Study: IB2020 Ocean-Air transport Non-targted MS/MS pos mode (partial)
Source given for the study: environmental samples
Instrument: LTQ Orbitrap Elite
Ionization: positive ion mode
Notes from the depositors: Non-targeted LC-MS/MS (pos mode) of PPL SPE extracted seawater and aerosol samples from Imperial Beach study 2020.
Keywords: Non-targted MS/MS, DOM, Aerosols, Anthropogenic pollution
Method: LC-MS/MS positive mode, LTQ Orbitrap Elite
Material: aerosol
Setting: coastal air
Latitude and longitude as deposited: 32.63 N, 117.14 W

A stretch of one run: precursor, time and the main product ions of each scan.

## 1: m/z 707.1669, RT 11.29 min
58.948 3
65.002 3
67.036 4
125.875 3
154.095 3
184.836 4
189.966 3
197.078 12
211.093 11
212.972 3
213.111 5
227.128 7
259.269 4
303.840 3
346.290 3
423.197 29
424.200 6
505.365 4
513.903 3
519.364 28
530.954 3
533.379 25
578.670 3
621.409 3
707.168 100

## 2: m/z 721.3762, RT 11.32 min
76.107 1
86.938 1
115.070 1
134.130 1
166.821 1
209.077 2
210.111 1
366.735 1
397.274 2
455.490 1
493.012 1
503.024 1
533.385 1
544.336 1
601.425 3
688.091 1
705.509 1
721.376 100

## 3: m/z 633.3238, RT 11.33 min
65.926 1
79.058 1
206.002 1
211.094 1
235.129 1
244.931 1
267.947 1
280.932 1
292.147 1
347.850 1
367.009 1
407.183 1
436.536 1
439.155 1
461.323 3
475.337 2
513.377 4
530.517 1
538.090 1
625.641 1
633.316 100

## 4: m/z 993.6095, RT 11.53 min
60.894 4
79.053 4
87.051 4
137.039 5
194.852 4
231.210 4
267.296 4
272.817 5
313.235 10
319.250 4
320.055 4
341.138 5
344.823 4
436.312 4
440.933 5
481.274 14
535.319 14
573.642 5
641.126 4
647.634 4
670.537 5
681.369 6
735.419 5
993.606 100

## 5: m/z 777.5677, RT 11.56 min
262.308 1
777.566 100

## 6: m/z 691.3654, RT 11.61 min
407.205 1
503.368 1
533.384 1
571.415 3
572.416 1
691.365 100

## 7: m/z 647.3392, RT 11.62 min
82.115 1
489.351 1
527.391 4
528.392 1
567.380 1
647.338 100

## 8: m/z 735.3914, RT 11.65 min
83.985 1
159.002 1
283.262 13
288.693 1
311.293 4
312.860 1
337.282 1
415.916 1
416.170 1
563.377 1
589.741 1
615.433 3
620.031 1
735.390 100

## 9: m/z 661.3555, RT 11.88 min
61.910 1
82.077 1
97.114 1
109.100 1
110.845 1
120.973 1
125.877 1
131.862 1
144.999 1
267.064 1
279.157 1
310.348 1
362.698 1
364.682 1
377.191 1
380.137 1
397.652 1
397.809 1
405.224 2
415.969 1
467.370 1
489.354 4
503.362 1
504.531 1
517.388 1
541.407 5
661.355 100

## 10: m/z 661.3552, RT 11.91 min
158.939 1
195.098 1
233.122 1
233.149 1
262.715 1
405.225 1
433.287 1
467.368 1
489.350 3
527.143 1
540.706 1
541.212 1
541.405 3
597.286 1
661.355 100

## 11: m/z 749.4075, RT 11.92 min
52.018 1
60.900 1
67.046 1
74.898 1
82.090 1
96.991 1
141.172 1
145.970 1
147.129 1
148.913 1
156.107 1
197.228 1
205.095 1
254.794 1
306.113 1
328.746 1
468.337 1
629.457 3
632.046 1
653.039 1
733.167 1
749.407 100

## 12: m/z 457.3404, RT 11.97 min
120.966 74
138.976 3
171.014 3
233.091 100
251.101 13
274.117 3
345.215 65
363.226 7

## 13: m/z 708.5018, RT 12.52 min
61.981 4
91.947 4
100.055 4
119.976 3
125.876 4
127.099 7
134.953 4
183.846 4
227.197 8
309.275 4
311.293 14
323.256 10
412.823 4
437.897 4
439.200 5
440.780 4
495.264 98
551.327 100
607.390 36
608.984 4
620.347 5
663.436 7
676.556 4

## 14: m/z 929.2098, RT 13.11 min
69.941 53
122.087 67
197.778 58
257.866 55
265.141 59
310.982 100
336.184 61
338.727 60
543.248 60
652.234 59
684.054 59
687.339 59

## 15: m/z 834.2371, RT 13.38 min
91.057 30
149.045 17
167.055 63
168.056 8
169.052 9
221.085 15
225.042 25
239.094 85
240.095 24
241.091 19
268.979 8
281.051 7
285.009 20
286.009 10
299.061 100
300.061 38
301.059 44
303.019 18
304.021 8
344.973 18
345.975 8
346.975 10
355.069 78
356.069 41
357.066 58
359.028 38
360.026 20
361.025 25
373.079 16
374.079 8
375.076 16
415.035 11
416.035 8
417.035 12
418.994 7
420.992 10

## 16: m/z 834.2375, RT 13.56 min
91.057 24
143.857 9
149.044 16
167.055 67
168.056 10
221.083 18
225.042 35
226.043 7
227.039 7
239.094 79
240.095 26
241.092 27
285.009 24
286.010 7
287.009 7
299.061 100
300.061 37
301.057 46
303.019 14
307.702 7
344.971 6
345.973 7
346.971 7
355.069 96
356.069 45
357.066 62
359.026 46
360.028 25
361.027 31
373.078 16
374.080 10
375.078 17
415.034 11
417.034 11
418.998 10
454.450 7

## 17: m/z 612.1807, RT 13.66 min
91.057 45
114.073 6
148.003 5
149.044 9
167.055 28
169.052 7
221.084 12
239.094 55
240.095 15
241.091 22
255.231 8
268.978 11
270.976 6
283.261 9
285.008 18
286.008 10
287.009 16
288.984 6
299.061 36
300.061 18
301.058 33
303.020 13
304.018 5
305.018 11
344.976 6
346.974 7
355.069 60
356.069 39
357.066 100
373.080 10
374.080 7
375.077 16
417.033 10
418.994 6
419.996 5
420.993 18

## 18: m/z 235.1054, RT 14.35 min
111.053 18
113.963 1
131.974 2
151.038 51
151.075 1
159.116 1
161.096 1
175.076 1
175.112 2
179.107 1
189.091 1
193.122 1
199.148 1
211.928 3
217.123 2
217.158 2
226.893 1
235.106 100

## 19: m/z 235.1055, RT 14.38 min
111.053 17
113.963 1
131.974 1
151.038 48
175.111 1
175.148 1
179.106 1
189.127 1
211.928 2
217.086 2
217.122 2
217.157 2
226.894 1
235.106 100

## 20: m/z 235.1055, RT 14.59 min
111.053 19
113.963 1
131.974 1
151.038 50
159.116 1
175.074 1
175.111 2
175.147 1
179.107 1
211.927 2
217.084 1
217.122 2
217.158 2
226.894 1
235.106 100

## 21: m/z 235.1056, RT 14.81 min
111.053 18
131.973 1
147.116 1
151.038 52
175.110 1
189.090 1
207.053 1
217.085 1
217.121 2
217.158 3
235.106 100

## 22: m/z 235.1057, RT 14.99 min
111.053 16
151.038 49
175.075 1
175.112 1
179.106 1
189.091 1
189.164 1
217.087 1
217.122 1
217.159 1
235.106 100

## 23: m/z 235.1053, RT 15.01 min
111.053 16
151.038 44
175.111 1
175.148 1
179.106 1
217.085 1
217.121 1
217.158 2
235.105 100

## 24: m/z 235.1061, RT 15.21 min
56.086 1
72.043 1
74.981 2
98.082 2
111.053 15
118.075 2
151.038 47
161.095 1
161.880 2
175.111 4
177.928 2
189.092 2
189.127 3
193.122 2
197.840 2
207.063 1
217.085 3
217.121 4
217.158 4
235.105 100

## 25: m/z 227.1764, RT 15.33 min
100.111 61
117.138 2
209.164 42
227.174 100
